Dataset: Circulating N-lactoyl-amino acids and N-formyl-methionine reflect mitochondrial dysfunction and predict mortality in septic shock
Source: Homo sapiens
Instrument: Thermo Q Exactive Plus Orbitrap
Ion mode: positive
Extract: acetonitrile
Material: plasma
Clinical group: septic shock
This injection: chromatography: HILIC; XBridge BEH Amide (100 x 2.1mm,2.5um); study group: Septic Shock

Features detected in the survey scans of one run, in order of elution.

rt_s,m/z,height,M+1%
435,298.137,5.6e4,-
437,178.059,1.7e5,-
437,169.058,1.6e5,-
439,122.081,8.2e5,5
439,184.073,3.1e5,-
439,100.112,2.0e5,-
439,260.160,6.9e4,-
440,90.055,1.3e5,-
440,530.788,8.8e4,56
440,304.187,8.5e4,-
440,191.139,7.4e4,-
440,315.069,6.3e4,-
441,304.162,2.0e5,-
442,263.160,1.8e5,12
442,290.146,1.3e5,-
444,279.155,4.2e5,12
444,288.167,2.3e5,9
445,301.137,6.5e4,-
446,223.111,9.2e5,-
446,276.155,9.2e4,-
446,318.202,6.4e4,-
448,262.140,1.4e5,-
448,168.946,1.1e5,-
448,164.921,1.0e5,-
448,245.093,9.2e4,-
450,75.055,3.5e5,-
453,172.108,1.9e5,-
453,375.224,1.7e5,13
453,188.115,1.6e5,-
453,226.904,1.0e5,-
453,70.065,9.3e4,-
453,155.129,9.1e4,-
453,225.132,6.4e4,-
453,268.915,5.9e4,-
454,204.148,4.9e5,5
454,158.129,2.9e5,-
454,186.912,2.7e5,-
454,180.904,2.1e5,-
454,244.165,1.3e5,-
454,234.918,1.0e5,-
454,71.060,8.8e4,-
454,142.939,7.2e4,-
454,259.140,5.9e4,-
454,246.933,5.7e4,-
455,236.998,9.1e4,-
455,202.886,6.2e4,-
457,399.144,4.0e5,17
458,247.165,2.2e5,13
458,254.150,8.5e4,-
459,242.642,9.4e4,-
459,357.123,9.1e4,-
466,233.150,1.8e5,12
467,189.135,1.1e6,7
467,164.930,8.6e5,-
467,144.928,3.2e5,-
467,262.907,2.9e5,-
467,284.889,1.3e5,-
467,242.907,6.7e4,-
467,382.866,6.3e4,-
467,278.881,5.9e4,-
468,279.686,7.6e4,33
471,164.930,8.8e5,-
472,221.150,1.1e5,-
472,156.113,7.5e4,-
472,232.165,6.6e4,-
472,289.151,6.3e4,-
475,293.170,1.0e5,-
475,204.134,6.2e4,-
476,142.948,1.1e6,-
476,317.056,2.7e5,-
476,220.925,1.4e5,-
476,367.991,9.7e4,-
476,389.973,5.7e4,-
478,88.076,6.0e5,-
480,116.073,1.5e5,-
481,97.076,1.3e5,-
481,217.053,1.1e5,-
483,219.083,3.7e5,7
483,145.108,2.9e5,-
483,297.020,1.5e5,-
483,148.108,1.1e5,-
483,179.090,8.5e4,-
483,193.035,7.8e4,-
484,117.074,9.2e5,-
484,155.079,7.4e5,6
484,158.092,6.7e5,8
484,177.061,6.0e5,6
484,80.049,3.9e5,-
484,112.087,3.3e5,-
484,84.044,3.2e5,-
484,349.230,3.2e5,12
484,275.038,2.1e5,-
484,213.075,1.9e5,-
484,295.078,1.1e5,-
484,146.092,1.1e5,-
484,331.133,1.0e5,-
484,256.300,9.1e4,-
484,235.057,7.9e4,-
484,371.212,7.7e4,-
484,174.088,7.1e4,-
484,173.103,7.0e4,-
484,259.064,6.2e4,-
484,373.014,6.1e4,-
484,312.993,5.6e4,-
485,70.065,8.1e5,8
485,218.150,2.8e5,-
485,157.108,1.3e5,-
485,138.053,6.6e4,-
485,73.063,6.1e4,-
486,175.125,6.2e5,-
486,116.090,2.7e5,-
486,133.101,1.0e5,-
486,114.103,7.1e4,-
486,123.594,6.9e4,-
488,88.076,6.8e5,-
488,99.092,5.4e5,6
488,98.096,5.2e5,-
488,252.134,5.0e5,10
488,85.076,4.2e5,-
488,114.055,3.7e5,-
488,114.066,3.1e5,-
488,74.096,2.8e5,-
488,175.134,1.3e5,-
488,98.060,1.3e5,-
488,147.106,1.1e5,-
489,134.100,1.1e6,2
489,175.113,6.5e5,-
489,100.076,3.6e5,-
489,113.107,2.0e5,-
489,147.119,1.5e5,-
489,142.086,1.0e5,-
489,130.091,8.9e4,-
489,205.092,8.4e4,-
489,112.076,7.6e4,-
489,117.068,7.4e4,-
489,758.569,6.2e4,-
490,128.071,8.4e5,6
490,129.102,5.5e5,7
490,183.110,2.5e5,-
490,85.065,1.7e5,-
490,134.094,1.6e5,-
490,345.148,1.2e5,-
490,162.125,1.2e5,-
490,279.203,9.8e4,-
490,74.024,8.8e4,-
490,101.107,7.4e4,-
490,492.114,7.3e4,-
490,82.065,6.6e4,-
490,465.107,5.7e4,-
491,117.074,1.0e6,8
491,114.066,3.6e5,-
491,289.053,2.7e5,-
491,311.035,2.3e5,-
491,97.076,2.0e5,-
491,359.164,1.7e5,-
491,190.157,1.7e5,-
491,185.069,1.7e5,-
491,207.051,1.4e5,-
491,175.042,8.7e4,-
491,514.097,7.9e4,-
491,146.081,7.7e4,-
491,327.008,6.9e4,-
491,293.218,6.6e4,-
491,477.150,6.6e4,-
491,303.069,6.1e4,-
492,171.053,1.3e5,-
492,116.067,1.2e5,-
492,144.138,1.1e5,-
492,273.080,7.2e4,-
492,387.030,7.0e4,-
492,99.067,6.8e4,-
492,479.122,5.7e4,-
492,231.069,5.5e4,-
495,70.065,5.2e5,-
496,260.197,9.6e5,13
496,179.128,3.8e5,27
496,357.249,3.2e5,15
496,72.081,1.7e5,-
496,133.092,9.4e4,-
497,144.102,9.5e5,-
497,116.076,9.6e4,-
499,266.153,1.4e5,-
499,143.118,1.0e5,-
502,126.091,1.0e5,-
502,116.075,9.3e4,-
504,175.144,4.7e5,-
504,110.071,2.6e5,8
504,158.922,1.1e5,-
504,163.108,9.3e4,-
504,185.128,7.8e4,-
504,369.249,6.0e4,-
505,309.165,6.8e4,-
511,197.126,2.1e5,8
511,158.118,9.4e4,-
513,130.123,3.1e5,7
513,176.142,2.6e5,8
513,129.139,1.5e5,11
513,219.108,5.9e4,-
515,175.152,1.7e5,-
515,175.155,7.7e4,-
